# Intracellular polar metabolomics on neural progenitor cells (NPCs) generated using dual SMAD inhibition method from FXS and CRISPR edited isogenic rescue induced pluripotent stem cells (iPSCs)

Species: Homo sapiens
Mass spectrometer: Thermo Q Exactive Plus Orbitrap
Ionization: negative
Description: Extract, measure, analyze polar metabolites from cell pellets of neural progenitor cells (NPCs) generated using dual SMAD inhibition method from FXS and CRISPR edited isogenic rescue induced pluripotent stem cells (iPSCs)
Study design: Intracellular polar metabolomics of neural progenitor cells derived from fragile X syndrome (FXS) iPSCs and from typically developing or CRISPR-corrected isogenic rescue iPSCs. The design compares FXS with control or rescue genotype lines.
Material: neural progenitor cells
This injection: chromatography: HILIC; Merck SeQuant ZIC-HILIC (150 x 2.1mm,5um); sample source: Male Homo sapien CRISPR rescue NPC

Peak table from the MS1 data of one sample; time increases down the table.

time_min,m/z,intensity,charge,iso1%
9.21,152.045,1.9e5,-,-
9.21,97.039,1.8e5,-,-
9.21,150.030,1.7e5,-,-
9.21,139.050,1.6e5,-,-
9.21,111.055,1.5e5,-,-
9.21,162.077,1.2e5,-,-
9.21,136.990,1.1e5,-,-
9.21,98.035,1.1e5,-,-
9.21,136.039,9.8e4,-,-
9.21,135.067,9.3e4,-,-
9.21,440.912,9.2e4,-,-
9.21,390.982,9.1e4,-,-
9.21,615.146,8.5e4,-,-
9.21,203.093,7.5e4,-,-
9.22,324.945,8.3e5,1,11
9.22,250.039,1.6e5,-,-
9.24,122.035,8.2e5,-,-
9.24,148.051,8.1e5,-,-
9.24,118.040,7.5e5,-,-
9.24,136.050,7.3e5,-,-
9.24,173.008,6.9e5,-,-
9.24,92.024,6.7e5,-,-
9.24,134.035,6.4e5,-,-
9.24,157.051,6.3e5,-,-
9.24,171.067,5.8e5,-,-
9.24,159.067,5.7e5,-,-
9.24,130.040,5.4e5,-,-
9.24,108.019,5.2e5,-,-
9.24,186.078,4.8e5,-,-
9.24,175.062,4.4e5,-,-
9.24,95.024,4.1e5,-,-
9.24,184.061,3.9e5,-,-
9.24,150.066,3.8e5,-,-
9.24,110.035,3.7e5,-,-
9.24,147.067,3.6e5,-,-
9.24,162.066,3.3e5,-,-
9.24,189.077,2.9e5,-,-
9.24,172.062,2.7e5,-,-
9.24,173.046,2.6e5,-,-
9.24,173.082,2.4e5,-,-
9.24,177.077,2.3e5,-,-
9.24,198.078,2.3e5,-,-
9.24,138.066,2.2e5,-,-
9.24,214.073,2.2e5,-,-
9.24,134.071,2.1e5,-,-
9.24,146.071,2.0e5,-,-
9.24,237.091,2.0e5,-,-
9.24,315.013,1.9e5,-,-
9.24,201.078,1.9e5,-,-
9.24,225.089,1.8e5,-,-
9.24,188.057,1.7e5,-,-
9.24,210.078,1.7e5,-,-
9.24,213.089,1.7e5,-,-
9.24,185.082,1.7e5,-,-
9.24,123.019,1.7e5,-,-
9.24,164.046,1.7e5,-,-
9.24,158.046,1.6e5,-,-
9.24,120.019,1.6e5,-,-
9.24,96.055,1.5e5,-,-
9.24,402.923,1.4e5,1,16
9.24,164.082,1.3e5,-,-
9.24,76.003,1.3e5,-,-
9.24,174.066,1.3e5,-,-
9.24,148.062,1.3e5,-,-
9.24,156.056,1.1e5,-,-
9.24,211.073,1.1e5,-,-
9.24,200.094,1.1e5,-,-
9.24,103.998,1.0e5,-,-
9.24,182.046,9.9e4,-,-
9.24,138.055,9.6e4,-,-
9.24,372.971,9.4e4,-,-
9.24,176.082,8.8e4,-,-
9.24,146.024,8.5e4,-,-
9.24,155.045,7.7e4,-,-
9.26,102.026,8.4e5,-,-
9.26,80.964,5.7e5,-,-
9.26,166.050,2.7e5,-,-
9.26,94.992,2.0e5,-,-
9.26,476.075,1.7e5,1,13
9.26,165.066,1.5e5,-,-
9.26,74.992,1.3e5,-,-
9.26,232.924,1.3e5,-,-
9.26,116.927,9.1e4,-,-
9.26,154.959,8.9e4,-,-
9.26,163.049,8.6e4,-,-
9.26,406.903,1.1e5,1,22
9.28,129.031,5.5e5,-,-
9.28,145.007,2.0e5,-,-
9.28,148.014,1.1e5,-,-
9.28,194.905,1.1e5,-,-
9.28,166.995,1.0e5,-,-
9.28,157.030,7.8e4,-,-
9.31,96.976,7.4e5,-,-
9.31,154.946,5.8e5,-,-
9.31,192.087,1.5e5,-,-
9.31,171.138,1.4e5,-,-
9.31,174.954,1.0e5,-,-
9.31,172.024,8.3e4,-,-
9.31,152.034,8.0e4,-,-
9.31,126.019,7.7e4,-,-
9.31,344.976,1.3e5,1,13
9.31,332.992,1.1e5,-,-
9.33,80.964,5.8e5,-,-
9.33,181.071,4.9e5,-,-
9.33,122.975,1.9e5,-,-
9.33,173.957,1.2e5,-,-
9.33,123.901,9.8e4,-,-
9.33,124.006,9.2e4,-,-
9.33,185.056,8.9e4,-,-
9.33,171.077,8.1e4,-,-
9.33,144.029,7.5e4,-,-
9.36,171.040,2.2e5,-,-
9.36,163.024,1.1e5,-,-
9.36,203.093,1.1e5,-,-
9.36,196.062,9.6e4,-,-
9.36,156.056,8.9e4,-,-
9.36,199.062,7.5e4,-,-
9.38,229.083,3.7e5,1,12
9.38,303.013,1.4e5,-,-
9.38,101.027,1.1e5,-,-
9.38,355.934,9.3e4,-,-
9.38,295.967,4.2e5,-,-
9.38,260.089,1.6e5,-,-
9.38,373.944,7.7e4,-,-
9.40,217.989,7.7e5,-,-
9.40,121.051,6.7e5,-,-
9.40,233.078,2.8e5,-,-
9.40,340.998,2.3e5,-,-
9.40,193.035,2.2e5,-,-
9.40,530.173,2.1e5,1,22
9.40,135.970,1.6e5,-,-
9.40,212.075,1.3e5,-,-
9.40,347.040,1.3e5,-,-
9.40,174.066,1.0e5,-,-
9.40,130.997,8.6e4,-,-
9.40,270.968,8.2e4,-,-
9.40,231.027,8.0e4,-,-
9.40,276.084,7.9e4,-,-
9.41,281.031,5.8e5,1,2
9.41,467.092,2.5e5,1,18
9.41,306.989,1.4e5,-,-
9.41,323.078,1.0e5,-,-
9.43,130.086,3.9e5,-,-
9.43,297.956,2.9e5,-,-
9.43,266.034,1.5e5,-,-
9.43,219.062,1.5e5,-,-
9.43,94.976,1.4e5,-,-
9.43,161.082,1.1e5,-,-
9.43,357.922,8.4e4,-,-
9.43,122.043,8.3e4,-,-
9.43,185.154,8.1e4,-,-
9.43,234.914,5.0e5,-,-
9.43,252.924,4.2e5,-,-
9.43,312.891,2.8e5,-,-
9.43,284.947,2.4e5,-,-
9.43,330.902,1.2e5,-,-
9.43,279.945,1.1e5,-,-
9.43,294.881,9.8e4,-,-
9.43,421.040,9.6e4,-,-
9.43,422.088,7.5e4,-,-
9.45,607.079,4.3e5,-,-
9.45,207.014,2.4e5,-,-
9.45,330.953,1.3e5,-,-
9.45,139.006,1.2e5,-,-
9.45,348.040,1.1e5,-,-
9.45,110.975,1.0e5,-,-
9.45,148.990,1.0e5,-,-
9.45,314.880,5.4e5,-,-
9.45,326.989,2.7e5,-,-
9.45,296.870,1.8e5,-,-
9.45,374.847,1.2e5,-,-
9.45,421.066,1.1e5,1,14
9.45,377.922,1.1e5,-,-
9.47,98.972,4.8e5,-,-
9.47,103.002,4.0e5,-,-
9.47,130.035,1.1e5,-,-
9.47,92.974,9.2e4,-,-
9.47,248.023,8.0e4,-,-
9.48,489.994,2.2e5,1,12
9.48,402.995,1.1e5,1,10
9.50,71.012,7.2e5,-,-
9.50,196.894,2.1e5,-,-
9.50,339.200,1.7e5,-,-
9.50,259.971,1.2e5,-,-
9.50,185.111,1.0e5,-,-
9.52,219.978,5.0e5,-,-
9.52,266.089,3.7e5,1,15
9.52,72.992,3.0e5,-,-
9.52,457.888,1.4e5,-,-
9.52,395.130,8.5e4,1,37
9.52,335.966,8.1e4,-,-
9.52,326.188,7.8e4,-,-
9.53,280.036,2.0e5,-,-
9.55,137.939,5.7e5,-,-
9.55,78.955,4.1e5,-,-
9.55,187.062,2.5e5,-,-
9.55,334.063,1.4e5,-,-
9.55,255.100,1.0e5,-,-
9.55,91.039,8.6e4,-,-
9.55,136.961,8.1e4,-,-
